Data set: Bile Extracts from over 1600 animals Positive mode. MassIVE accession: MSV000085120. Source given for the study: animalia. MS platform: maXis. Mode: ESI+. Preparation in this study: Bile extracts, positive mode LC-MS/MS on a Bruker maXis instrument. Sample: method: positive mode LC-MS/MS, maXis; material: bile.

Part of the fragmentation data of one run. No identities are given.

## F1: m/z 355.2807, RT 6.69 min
137.0611 [7]
149.0083 [6]
149.0691 [6]
151.0730 [10]
184.0730 [13]
186.1202 [6]
264.2520 [7]
353.1334 [9]
353.3886 [18]
355.2800 [100]

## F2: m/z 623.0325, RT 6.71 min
393.9725 [23]
415.9759 [18]
443.3515 [13]
444.3508 [23]
455.9803 [26]
475.9933 [24]
477.9912 [42]
540.0070 [98]
558.0192 [44]
623.0330 [100]

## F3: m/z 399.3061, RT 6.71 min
105.0744 [4]
150.0274 [12]
169.1045 [4]
184.0707 [5]
277.0797 [4]
316.0016 [16]
316.9919 [4]
317.9938 [4]
397.1407 [6]
399.3038 [100]

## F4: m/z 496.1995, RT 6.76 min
107.0870 [18]
155.0880 [15]
166.9868 [21]
167.9703 [15]
167.9951 [100]
197.9545 [26]
201.0941 [28]
293.1919 [42]
311.2038 [26]
496.1995 [20]

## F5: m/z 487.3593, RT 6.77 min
120.0836 [3]
195.0935 [3]
217.1058 [3]
219.1700 [2]
445.2387 [2]
484.3523 [3]
484.3887 [3]
484.4211 [4]
485.3536 [18]
487.3569 [100]

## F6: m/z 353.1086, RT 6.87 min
184.0740 [10]
217.0928 [5]
219.1099 [3]
225.0476 [13]
250.0784 [3]
260.0554 [8]
261.0588 [8]
264.2653 [5]
319.1275 [12]
353.1084 [100]

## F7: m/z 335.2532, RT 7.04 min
106.0634 [9]
195.0909 [9]
217.0968 [9]
224.1303 [36]
230.0957 [35]
231.1032 [9]
232.0700 [14]
232.1134 [100]
233.1161 [12]
244.1107 [11]

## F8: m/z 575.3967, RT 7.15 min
145.1042 [30]
147.1197 [29]
155.0368 [73]
213.1602 [16]
227.1842 [22]
254.2020 [16]
255.2109 [21]
259.2404 [40]
367.3372 [100]
368.3365 [36]

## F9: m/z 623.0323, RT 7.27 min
331.9519 [14]
393.9647 [17]
415.9732 [22]
455.9919 [24]
475.9879 [25]
477.9876 [37]
540.0051 [97]
541.0141 [13]
558.0177 [34]
623.0315 [100]

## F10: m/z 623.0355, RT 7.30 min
351.9540 [13]
393.9677 [19]
415.9705 [13]
455.9930 [24]
475.9912 [21]
477.9860 [40]
540.0032 [93]
541.0021 [13]
558.0173 [29]
623.0356 [100]

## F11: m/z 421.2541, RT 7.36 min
135.0476 [13]
153.0564 [25]
171.0636 [39]
210.1280 [100]
211.1322 [21]
327.1864 [31]
343.1294 [9]
343.1610 [20]
344.1586 [16]
419.2500 [64]

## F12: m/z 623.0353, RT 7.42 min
331.9544 [14]
393.9706 [23]
413.9726 [21]
415.9754 [21]
455.9879 [28]
475.9942 [21]
477.9854 [40]
540.0053 [100]
558.0170 [35]
623.0350 [97]

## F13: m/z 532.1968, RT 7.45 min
162.1147 [85]
169.0659 [15]
317.2435 [100]
318.2471 [13]
347.1984 [17]
365.2090 [62]
366.2086 [18]
514.1882 [10]
530.4573 [25]
532.1992 [64]

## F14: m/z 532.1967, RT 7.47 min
162.1133 [66]
255.0964 [39]
293.1973 [8]
317.2453 [100]
318.2484 [21]
347.1976 [14]
365.2068 [49]
366.2105 [20]
530.4551 [19]
532.1946 [78]

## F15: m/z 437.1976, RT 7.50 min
217.0879 [12]
218.0971 [100]
219.1020 [44]
220.1066 [5]

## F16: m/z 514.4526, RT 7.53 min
144.1004 [23]
146.0932 [93]
146.1187 [80]
147.1176 [30]
161.1337 [34]
256.2633 [88]
283.2617 [100]
369.3429 [21]
512.5019 [23]
514.4584 [54]

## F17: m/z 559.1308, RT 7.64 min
149.0300 [8]
162.1148 [8]
225.0542 [8]
226.0505 [7]
299.0625 [8]
301.0663 [6]
357.0740 [7]
557.3747 [6]
557.4581 [6]
559.1343 [100]

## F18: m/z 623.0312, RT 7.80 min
331.9506 [16]
393.9718 [31]
413.9706 [16]
415.9759 [15]
455.9919 [32]
475.9884 [25]
477.9914 [47]
540.0026 [100]
558.0141 [37]
623.0333 [100]

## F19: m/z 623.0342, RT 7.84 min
331.9525 [18]
393.9667 [24]
413.9749 [19]
455.9872 [24]
475.9918 [22]
477.9917 [34]
540.0058 [88]
541.0092 [19]
558.0156 [25]
623.0315 [100]

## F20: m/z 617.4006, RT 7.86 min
246.1526 [4]
289.8994 [4]
413.9783 [4]
475.9878 [5]
539.9821 [7]
558.0029 [5]
614.4462 [5]
615.4064 [4]
615.5485 [3]
617.4076 [100]

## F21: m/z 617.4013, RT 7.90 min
212.1046 [16]
243.1994 [18]
247.1756 [16]
369.3553 [19]
477.9951 [19]
539.9708 [20]
540.0122 [22]
558.0145 [20]
614.4454 [17]
617.4023 [100]

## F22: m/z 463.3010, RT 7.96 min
173.1022 [6]
175.1507 [7]
191.0162 [8]
191.1519 [6]
201.1617 [7]
203.0694 [8]
351.1759 [26]
352.1409 [6]
352.1696 [6]
463.2975 [100]

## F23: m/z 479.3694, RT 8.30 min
104.1083 [8]
171.0693 [6]
184.0798 [6]
197.1218 [6]
342.9306 [6]
417.2998 [6]
441.3293 [9]
476.3729 [6]
477.3243 [11]
479.3677 [100]

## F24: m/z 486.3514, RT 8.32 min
167.0760 [5]
262.1022 [26]
263.1031 [6]
287.1625 [3]
374.2251 [65]
375.2328 [17]
483.3281 [7]
483.3747 [5]
484.3359 [5]
486.3529 [100]

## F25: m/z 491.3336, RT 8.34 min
158.9642 [3]
267.0977 [5]
379.0745 [3]
379.1400 [4]
379.2088 [40]
380.2151 [10]
381.2134 [3]
451.3715 [3]
453.3400 [4]
491.3333 [100]

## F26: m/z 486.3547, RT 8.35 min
147.1166 [7]
232.1173 [6]
262.1046 [8]
374.1605 [7]
374.2248 [62]
375.2119 [17]
483.3153 [6]
484.2953 [6]
484.3317 [11]
486.3587 [100]

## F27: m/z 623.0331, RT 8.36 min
289.9412 [16]
393.9648 [18]
415.9721 [15]
455.9888 [15]
475.9959 [28]
477.9892 [49]
540.0071 [100]
541.0115 [16]
558.0128 [40]
623.0287 [94]

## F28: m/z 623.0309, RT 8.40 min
331.9523 [16]
393.9715 [24]
413.9750 [15]
415.9646 [21]
455.9887 [21]
475.9939 [22]
477.9897 [31]
540.0090 [100]
558.0194 [35]
623.0297 [90]

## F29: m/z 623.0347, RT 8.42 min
393.9681 [17]
413.9711 [15]
415.9716 [18]
455.9880 [26]
475.9969 [36]
477.9875 [37]
540.0063 [100]
541.0082 [15]
558.0181 [42]
623.0345 [100]

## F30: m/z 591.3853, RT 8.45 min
195.0681 [14]
213.0768 [33]
252.8725 [19]
479.2617 [31]
480.2591 [10]
481.2662 [17]
533.3789 [9]
535.3232 [9]
589.4263 [23]
591.3802 [100]

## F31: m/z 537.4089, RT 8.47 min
148.0087 [2]
184.8863 [2]
200.9485 [3]
213.1087 [3]
255.1599 [15]
256.1534 [3]
282.2727 [4]
284.2311 [2]
535.5067 [2]
537.4130 [100]

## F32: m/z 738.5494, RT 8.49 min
184.0591 [4]
184.0764 [5]
200.9516 [4]
266.1708 [3]
321.2261 [4]
558.4773 [6]
735.4828 [3]
735.6346 [5]
736.5416 [8]
738.5569 [100]

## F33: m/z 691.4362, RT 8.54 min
184.0725 [63]
205.0852 [20]
216.9270 [13]
226.9563 [16]
233.0851 [19]
251.0885 [41]
269.0976 [61]
579.3157 [12]
631.4010 [20]
691.4348 [100]

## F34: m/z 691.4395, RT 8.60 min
184.0735 [63]
205.0849 [20]
233.0784 [24]
251.0901 [100]
269.1020 [56]
308.1443 [27]
628.4463 [23]
688.4756 [67]
689.4818 [49]
691.4404 [60]

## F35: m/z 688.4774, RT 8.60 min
184.0747 [46]
205.0856 [23]
233.0826 [17]
251.0910 [68]
269.0991 [34]
308.1510 [29]
516.3303 [19]
628.4454 [20]
686.4600 [22]
688.4744 [100]

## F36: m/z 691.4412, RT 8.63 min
184.0743 [100]
205.0893 [19]
216.9219 [16]
251.0932 [59]
269.1019 [26]
631.4221 [17]
688.4803 [53]
689.4567 [27]
689.4969 [32]
691.4352 [46]

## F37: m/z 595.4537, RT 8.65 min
158.9692 [2]
167.9894 [1]
192.0901 [2]
200.9531 [2]
252.8849 [2]
312.2834 [2]
312.3247 [2]
313.1969 [11]
592.3696 [2]
595.4514 [100]

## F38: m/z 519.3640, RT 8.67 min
148.0020 [2]
237.1118 [3]
237.1441 [9]
295.1102 [7]
407.2341 [33]
408.2076 [3]
408.2386 [7]
481.3508 [2]
517.3815 [29]
519.3602 [100]

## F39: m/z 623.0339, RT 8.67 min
289.9397 [13]
331.9535 [12]
393.9704 [28]
415.9642 [16]
455.9833 [21]
475.9879 [21]
477.9850 [33]
540.0080 [100]
558.0189 [30]
623.0341 [92]

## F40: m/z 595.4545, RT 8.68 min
158.9653 [8]
184.8885 [14]
200.9576 [13]
252.8817 [11]
283.2886 [7]
299.0670 [6]
312.3271 [21]
313.2007 [13]
320.8660 [6]
595.4559 [100]

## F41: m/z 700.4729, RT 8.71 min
184.0746 [35]
200.9534 [11]
226.9519 [19]
264.2407 [10]
264.2682 [21]
320.1506 [32]
528.3301 [15]
588.3557 [15]
640.4592 [21]
700.4783 [100]

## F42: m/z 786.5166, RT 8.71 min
158.9659 [5]
184.0175 [4]
184.0737 [100]
185.0820 [5]
318.1659 [6]
346.1751 [5]
364.1887 [5]
726.4798 [4]
727.5357 [3]
786.5067 [22]

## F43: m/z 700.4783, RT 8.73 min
158.9646 [10]
184.0756 [28]
226.9518 [22]
264.2692 [16]
292.1485 [10]
320.1471 [33]
528.3192 [19]
588.3450 [15]
640.4542 [13]
700.4794 [100]

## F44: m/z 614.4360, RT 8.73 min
157.0993 [3]
184.8951 [4]
216.9272 [6]
320.8608 [3]
357.1898 [3]
390.1919 [12]
502.2144 [3]
502.3157 [32]
503.3041 [8]
614.4369 [100]

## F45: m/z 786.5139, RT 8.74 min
148.0092 [4]
184.0757 [100]
185.0723 [6]
200.9511 [4]
226.9580 [4]
242.9377 [5]
310.9247 [9]
346.1728 [5]
727.5229 [4]
786.5157 [12]

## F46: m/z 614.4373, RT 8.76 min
216.9246 [6]
226.9564 [4]
390.1266 [4]
390.1901 [17]
502.3133 [49]
503.2261 [4]
503.3152 [13]
611.4392 [5]
612.3651 [4]
614.4398 [100]

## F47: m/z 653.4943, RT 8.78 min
174.9527 [2]
184.8835 [3]
190.9285 [2]
216.9239 [3]
226.9402 [2]
244.9794 [2]
252.8771 [3]
371.2443 [7]
651.4780 [2]
653.4957 [100]

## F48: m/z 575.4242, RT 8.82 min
200.9491 [5]
237.1420 [5]
244.9792 [3]
264.2550 [3]
265.2554 [3]
282.2852 [9]
295.1899 [32]
296.1912 [5]
533.3824 [6]
575.4271 [100]

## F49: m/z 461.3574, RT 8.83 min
107.0886 [3]
179.1125 [8]
190.9193 [4]
200.9526 [3]
226.9607 [4]
259.9770 [3]
458.3354 [3]
459.2971 [4]
461.3591 [100]

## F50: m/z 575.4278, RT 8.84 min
184.8831 [4]
200.9519 [8]
256.2631 [5]
264.2664 [4]
280.2656 [9]
295.1871 [21]
533.3591 [4]
573.4305 [7]
573.4943 [4]
575.4236 [100]

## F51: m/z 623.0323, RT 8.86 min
158.9670 [15]
216.9238 [16]
393.9709 [15]
415.9696 [24]
455.9879 [26]
475.9926 [28]
477.9834 [37]
539.9980 [75]
557.9974 [27]
623.0343 [100]

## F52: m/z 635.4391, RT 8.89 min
158.9661 [37]
198.0775 [21]
226.9528 [51]
409.1736 [29]
521.2969 [30]
523.2905 [18]
523.3366 [28]
632.4520 [19]
633.3643 [27]
633.4390 [100]

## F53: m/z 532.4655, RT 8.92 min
135.0040 [6]
141.0745 [5]
158.9621 [13]
162.1077 [5]
200.9519 [8]
226.8876 [4]
226.9587 [6]
300.8317 [4]
530.4647 [5]
532.4655 [100]

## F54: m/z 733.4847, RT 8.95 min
207.1068 [12]
226.9544 [16]
279.0790 [15]
297.0957 [37]
621.3503 [15]
673.4621 [28]
674.4734 [13]
730.5123 [17]
731.5436 [11]
733.4875 [100]

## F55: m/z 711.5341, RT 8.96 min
184.8883 [4]
187.0418 [5]
200.9542 [11]
216.9264 [8]
279.0743 [5]
288.0002 [4]
297.0840 [5]
312.0432 [5]
550.4086 [4]
711.5384 [100]

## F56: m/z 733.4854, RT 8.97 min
158.9651 [9]
226.9530 [17]
251.0875 [9]
279.0893 [27]
297.0919 [24]
673.4566 [24]
674.4619 [14]
730.5110 [16]
731.5143 [11]
733.4847 [100]

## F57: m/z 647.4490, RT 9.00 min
195.0694 [4]
211.0625 [7]
213.0847 [6]
229.0690 [9]
365.2046 [4]
423.2001 [12]
535.3289 [33]
536.3183 [9]
645.4714 [4]
647.4496 [100]

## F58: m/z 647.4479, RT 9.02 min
213.0720 [6]
423.1972 [6]
531.3420 [3]
535.3221 [33]
536.3224 [5]
537.3464 [4]
578.5049 [13]
579.5096 [5]
589.4408 [4]
647.4469 [100]

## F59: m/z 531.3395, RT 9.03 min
107.9589 [8]
158.9646 [10]
162.1073 [7]
162.9985 [100]
165.0000 [7]
184.8908 [6]
200.9541 [13]
226.9564 [8]
472.3537 [7]
529.4031 [6]

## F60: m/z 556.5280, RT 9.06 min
158.9631 [8]
216.9210 [11]
226.9502 [29]
252.2691 [33]
264.2655 [100]
265.2704 [28]
282.2758 [40]
300.2886 [26]
318.2853 [9]
538.5152 [24]

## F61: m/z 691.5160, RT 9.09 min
158.9632 [6]
184.0768 [13]
216.9080 [5]
216.9281 [7]
226.9536 [18]
352.8950 [6]
411.2755 [5]
412.2854 [4]
558.4938 [5]
691.5076 [100]

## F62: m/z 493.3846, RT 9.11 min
158.9678 [8]
184.8913 [7]
223.1315 [8]
269.1354 [32]
270.1422 [6]
336.7955 [5]
381.2567 [97]
382.2677 [28]
383.2610 [5]
493.3852 [100]

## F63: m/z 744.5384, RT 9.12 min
200.9541 [55]
226.9505 [15]
251.0919 [26]
269.1016 [54]
308.1404 [27]
684.4693 [15]
684.5102 [32]
687.4756 [26]
742.5361 [43]
744.5372 [100]

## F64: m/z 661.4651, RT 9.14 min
207.0663 [11]
225.0757 [56]
243.0837 [7]
489.3171 [11]
549.3331 [20]
550.3387 [7]
601.4445 [17]
602.4444 [7]
658.5013 [6]
661.4631 [100]

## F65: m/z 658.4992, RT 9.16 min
179.0702 [11]
207.0661 [12]
225.0749 [100]
489.3177 [23]
546.3723 [15]
549.3384 [29]
601.4397 [42]
602.4446 [11]
656.4839 [15]
658.4991 [52]

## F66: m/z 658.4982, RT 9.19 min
207.0673 [20]
225.0754 [100]
489.3185 [19]
546.3738 [25]
547.3795 [11]
549.3394 [28]
601.4390 [25]
602.4329 [9]
656.4857 [13]
658.4977 [98]

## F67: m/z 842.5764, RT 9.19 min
300.1593 [8]
318.1688 [12]
328.1526 [6]
346.1587 [12]
347.1683 [7]
364.1593 [7]
670.4277 [6]
782.5565 [13]
783.5566 [9]
842.5777 [100]

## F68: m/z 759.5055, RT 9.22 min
227.1155 [9]
320.1509 [10]
391.1607 [100]
392.1619 [27]
393.1650 [4]
584.3884 [5]
696.5192 [4]
756.5396 [19]
757.5377 [19]
759.5047 [32]

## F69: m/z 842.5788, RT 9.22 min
300.1566 [9]
318.1656 [11]
346.1598 [21]
364.1749 [9]
782.5336 [11]
782.5765 [11]
783.5552 [12]
783.6030 [7]
784.5616 [5]
842.5734 [100]

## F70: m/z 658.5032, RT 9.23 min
179.0717 [14]
207.0642 [13]
225.0758 [100]
489.3190 [32]
544.3472 [12]
546.3789 [21]
549.3329 [27]
601.4370 [17]
656.4794 [32]
658.4937 [62]

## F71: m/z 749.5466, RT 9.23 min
164.9220 [7]
205.0868 [10]
223.0959 [7]
251.0880 [26]
269.1015 [12]
320.1411 [6]
687.4719 [14]
688.4989 [8]
747.5032 [34]
749.5509 [100]

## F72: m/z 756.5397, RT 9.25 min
274.1422 [8]
302.1351 [5]
320.1496 [32]
391.1606 [60]
392.1704 [7]
584.3876 [11]
644.4120 [10]
696.5178 [18]
697.5229 [7]
756.5427 [100]

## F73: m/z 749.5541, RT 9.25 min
164.9232 [33]
233.0832 [18]
251.0892 [35]
269.1072 [26]
377.1227 [27]
377.1511 [27]
378.1505 [17]
746.5231 [17]
747.5060 [42]
749.5497 [100]

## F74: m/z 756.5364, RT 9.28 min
256.1303 [10]
320.1499 [16]
321.1521 [6]
391.1620 [36]
584.3898 [10]
644.4139 [12]
645.4258 [6]
696.5120 [19]
697.5214 [10]
756.5422 [100]

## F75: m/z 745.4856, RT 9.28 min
164.9158 [10]
200.9561 [11]
226.9555 [6]
227.1161 [12]
269.1007 [6]
377.0552 [8]
377.1438 [100]
378.1440 [24]
379.1522 [6]
743.5251 [9]

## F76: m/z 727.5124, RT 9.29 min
142.9392 [6]
158.9654 [14]
213.0970 [5]
226.9580 [22]
363.1300 [100]
661.4520 [5]
670.5155 [5]
685.4683 [10]
724.5357 [5]
725.5165 [9]

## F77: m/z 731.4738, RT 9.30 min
213.1003 [11]
226.9538 [3]
363.1289 [100]
364.1306 [24]
731.4736 [19]

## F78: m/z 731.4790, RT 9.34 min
213.0954 [10]
214.1122 [3]
226.9565 [6]
363.1282 [100]
364.1314 [19]
560.4985 [9]
561.4843 [5]
661.4739 [3]
728.5432 [4]
729.4810 [4]

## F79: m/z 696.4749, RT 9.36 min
560.4962 [100]
561.5002 [33]
562.5067 [7]
693.5243 [32]
694.5320 [22]

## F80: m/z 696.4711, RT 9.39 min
411.2704 [6]
560.4966 [97]
561.5020 [36]
562.5024 [6]
693.5236 [100]
694.5259 [52]

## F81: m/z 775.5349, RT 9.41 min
226.9556 [7]
267.0829 [6]
285.0986 [8]
405.1756 [26]
663.4053 [27]
664.4167 [6]
773.5179 [7]
773.5603 [7]
773.5909 [6]
775.5360 [100]

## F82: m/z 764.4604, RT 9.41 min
158.9637 [100]
226.9504 [61]
227.9576 [9]
391.1656 [16]
392.1574 [19]
393.1547 [9]
560.4891 [45]
561.4992 [25]
761.5037 [8]
762.4823 [8]

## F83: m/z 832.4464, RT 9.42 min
158.9666 [52]
226.9505 [100]
227.9527 [6]
294.9279 [6]
560.4918 [16]
561.4947 [7]
562.4932 [4]

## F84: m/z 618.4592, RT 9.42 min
164.9193 [12]
393.9623 [17]
413.9683 [26]
477.9442 [19]
539.9436 [17]
540.0045 [46]
558.0052 [19]
560.5015 [100]
561.5086 [32]
562.4928 [14]

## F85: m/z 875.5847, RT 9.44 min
259.0908 [10]
305.1030 [17]
323.1056 [27]
379.1746 [8]
643.3745 [10]
703.3967 [8]
815.5836 [18]
872.6188 [28]
873.6115 [21]
875.5803 [100]

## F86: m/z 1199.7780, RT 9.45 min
563.2437 [2]
730.2673 [1]
1184.5212 [1]
1197.7281 [2]
1199.7727 [100]

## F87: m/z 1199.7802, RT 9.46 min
226.9551 [1]
731.3312 [1]
731.3874 [1]
843.4168 [1]
1199.7799 [100]

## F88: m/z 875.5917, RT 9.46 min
295.1137 [10]
305.1011 [20]
323.1107 [67]
324.1149 [9]
815.5343 [11]
815.5886 [12]
816.5936 [9]
872.6230 [60]
873.6091 [35]
875.5804 [100]

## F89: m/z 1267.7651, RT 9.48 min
1199.3093 [5]
1199.5521 [13]
1199.7782 [100]
1200.5293 [10]
1200.5892 [7]
1200.7817 [64]
1201.7019 [11]
1201.7823 [34]
1202.7549 [11]
1202.8146 [8]

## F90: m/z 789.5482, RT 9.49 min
279.0857 [19]
297.0964 [24]
617.3694 [6]
617.4052 [7]
677.4180 [13]
729.5193 [18]
730.5251 [9]
786.5908 [7]
787.5808 [12]
789.5448 [100]

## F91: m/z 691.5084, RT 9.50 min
158.9608 [6]
465.2075 [6]
465.2488 [7]
467.2526 [6]
560.4863 [10]
577.3641 [25]
578.3978 [6]
579.3803 [23]
689.4990 [45]
691.5049 [100]

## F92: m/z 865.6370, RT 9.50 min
158.9667 [13]
190.9026 [3]
216.9146 [3]
349.1718 [3]
560.4686 [7]
560.5076 [7]
798.4975 [5]
799.4857 [3]
863.5820 [5]
865.6387 [100]

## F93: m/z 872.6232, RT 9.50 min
226.9552 [19]
294.9426 [13]
305.0874 [15]
323.1060 [42]
324.1011 [12]
362.1606 [11]
812.5891 [14]
815.5577 [15]
870.6022 [22]
872.6144 [100]

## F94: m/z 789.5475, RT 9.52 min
235.0967 [6]
279.0870 [17]
297.0974 [23]
617.3949 [7]
677.4185 [6]
729.5180 [12]
730.5378 [5]
786.5963 [8]
787.5674 [6]
789.5446 [100]

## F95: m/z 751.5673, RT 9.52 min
158.9645 [1]
216.9179 [2]
218.9135 [1]
226.9547 [3]
469.3035 [4]
470.3131 [2]
560.5018 [1]
686.5452 [1]
749.6152 [1]
751.5685 [100]

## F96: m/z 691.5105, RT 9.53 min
216.8969 [16]
216.9205 [31]
226.9346 [21]
226.9567 [19]
465.2468 [25]
577.3634 [42]
578.3696 [28]
579.3817 [40]
689.4993 [100]
691.5132 [98]

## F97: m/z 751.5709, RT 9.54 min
158.9666 [1]
216.9252 [1]
411.2783 [1]
469.3160 [5]
470.3213 [2]
471.3076 [1]
560.5072 [1]
686.5650 [1]
709.5363 [1]
751.5703 [100]

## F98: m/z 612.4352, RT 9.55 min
244.0962 [100]
245.0975 [19]
612.4341 [19]

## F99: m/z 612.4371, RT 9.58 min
158.9501 [5]
158.9696 [6]
200.9525 [14]
216.9177 [5]
244.0946 [100]
245.0950 [13]
270.9689 [5]
541.4034 [4]
609.4686 [3]
612.4400 [16]

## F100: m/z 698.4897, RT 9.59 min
200.9512 [9]
226.9495 [27]
560.4293 [17]
560.5023 [100]
561.4485 [12]
561.4978 [35]
562.5101 [50]
563.5261 [18]
695.5143 [23]
696.5196 [12]
